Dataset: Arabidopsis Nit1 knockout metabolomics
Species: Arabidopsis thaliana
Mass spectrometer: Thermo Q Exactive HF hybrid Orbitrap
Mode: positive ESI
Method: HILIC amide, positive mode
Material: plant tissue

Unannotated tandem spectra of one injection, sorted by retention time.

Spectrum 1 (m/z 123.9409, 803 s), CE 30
Ion m/z   Height
-------------------
80.050    675
83.060    917
96.044    999

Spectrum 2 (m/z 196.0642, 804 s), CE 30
Ion m/z   Height
-------------------
81.070    196
84.044    234
95.086    231
196.064   999

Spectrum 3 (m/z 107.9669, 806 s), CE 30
Ion m/z   Height
-------------------
53.373    490
80.050    999
91.414    484

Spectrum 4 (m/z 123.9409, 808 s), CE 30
Ion m/z   Height
-------------------
50.047    999

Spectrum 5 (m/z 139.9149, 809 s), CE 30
Ion m/z   Height
-------------------
54.908    959
66.353    999
95.748    954

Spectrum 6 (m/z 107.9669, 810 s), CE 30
Ion m/z   Height
-------------------
57.019    659
75.003    754
80.049    999

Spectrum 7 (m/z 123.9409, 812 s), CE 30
Ion m/z   Height
-------------------
66.929    565
68.075    574
68.935    550
80.050    547
96.045    999

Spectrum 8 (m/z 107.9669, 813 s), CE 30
Ion m/z   Height
-------------------
71.052    883
80.049    999
82.946    875
102.868   945

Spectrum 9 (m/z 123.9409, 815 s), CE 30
Ion m/z   Height
-------------------
51.046    635
80.049    745
83.061    768
96.044    999
105.093   740
110.916   654

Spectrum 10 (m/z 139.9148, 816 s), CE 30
Ion m/z   Height
-------------------
57.786    821
113.081   833
132.512   999

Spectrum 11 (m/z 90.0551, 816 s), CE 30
Ion m/z   Height
-------------------
72.081    999
90.055    157

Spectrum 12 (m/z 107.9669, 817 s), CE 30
Ion m/z   Height
-------------------
82.563    839
87.633    999

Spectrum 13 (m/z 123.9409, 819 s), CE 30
Ion m/z   Height
-------------------
124.040   999
124.059   167
124.077   106
124.087   520

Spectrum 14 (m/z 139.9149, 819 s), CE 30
Ion m/z   Height
-------------------
77.343    819
77.619    999
105.978   890
136.185   913

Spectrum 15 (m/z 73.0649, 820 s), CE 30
Ion m/z   Height
-------------------
55.055    999
73.065    274

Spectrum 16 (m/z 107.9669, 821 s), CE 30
Ion m/z   Height
-------------------
80.050    999
82.056    589

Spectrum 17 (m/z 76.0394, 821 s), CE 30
Ion m/z   Height
-------------------
58.065    706
76.039    999

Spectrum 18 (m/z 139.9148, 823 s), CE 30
Ion m/z   Height
-------------------
54.541    848
63.688    881
64.804    978
84.025    999
89.907    974

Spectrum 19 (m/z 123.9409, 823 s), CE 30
Ion m/z   Height
-------------------
83.060    637
86.955    585
96.044    999

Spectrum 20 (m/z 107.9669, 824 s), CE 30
Ion m/z   Height
-------------------
54.011    842
73.920    996
80.050    999

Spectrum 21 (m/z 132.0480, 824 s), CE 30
Ion m/z   Height
-------------------
52.686    609
56.304    556
57.566    619
61.011    999
69.089    532
101.629   537

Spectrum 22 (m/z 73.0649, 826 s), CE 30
Ion m/z   Height
-------------------
55.055    999
73.065    228

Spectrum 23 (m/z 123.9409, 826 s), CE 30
Ion m/z   Height
-------------------
83.061    760
96.044    999

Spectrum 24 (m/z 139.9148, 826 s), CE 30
Ion m/z   Height
-------------------
57.557    736
65.117    733
74.294    748
80.145    765
80.522    999
92.885    788

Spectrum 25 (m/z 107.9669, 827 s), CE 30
Ion m/z   Height
-------------------
53.948    732
79.983    754
80.049    999

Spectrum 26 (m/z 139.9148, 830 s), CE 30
Ion m/z   Height
-------------------
54.664    977
61.165    969
119.538   999

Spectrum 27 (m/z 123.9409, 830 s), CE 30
Ion m/z   Height
-------------------
124.040   999
124.077   98
124.087   636
124.112   71

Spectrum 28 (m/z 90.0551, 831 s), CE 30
Ion m/z   Height
-------------------
72.081    999

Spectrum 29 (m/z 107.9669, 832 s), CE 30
Ion m/z   Height
-------------------
63.977    900
80.050    999

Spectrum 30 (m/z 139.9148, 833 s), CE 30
Ion m/z   Height
-------------------
58.368    797
61.762    773
79.720    999
81.915    771
93.144    879
102.223   806

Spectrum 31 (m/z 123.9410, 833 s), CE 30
Ion m/z   Height
-------------------
81.037    450
96.044    999

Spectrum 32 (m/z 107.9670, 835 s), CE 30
Ion m/z   Height
-------------------
50.215    969
62.252    865
64.449    829
67.897    827
74.460    938
80.050    999
86.215    850

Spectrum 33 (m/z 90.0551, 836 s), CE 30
Ion m/z   Height
-------------------
72.081    999
90.055    125

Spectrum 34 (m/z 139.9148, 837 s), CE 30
Ion m/z   Height
-------------------
56.151    838
75.952    999
93.419    888
119.135   836
125.865   821

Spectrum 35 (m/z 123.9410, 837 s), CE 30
Ion m/z   Height
-------------------
83.061    999
108.146   743

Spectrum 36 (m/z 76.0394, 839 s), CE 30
Ion m/z   Height
-------------------
59.696    428
76.039    999

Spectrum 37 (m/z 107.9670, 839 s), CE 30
Ion m/z   Height
-------------------
54.011    999

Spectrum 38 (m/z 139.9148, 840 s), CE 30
Ion m/z   Height
-------------------
50.622    959
50.908    922
99.774    999

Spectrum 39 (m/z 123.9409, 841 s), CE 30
Ion m/z   Height
-------------------
96.044    999

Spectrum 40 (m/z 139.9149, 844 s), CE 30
Ion m/z   Height
-------------------
51.593    990
54.993    977
61.620    895
79.926    999
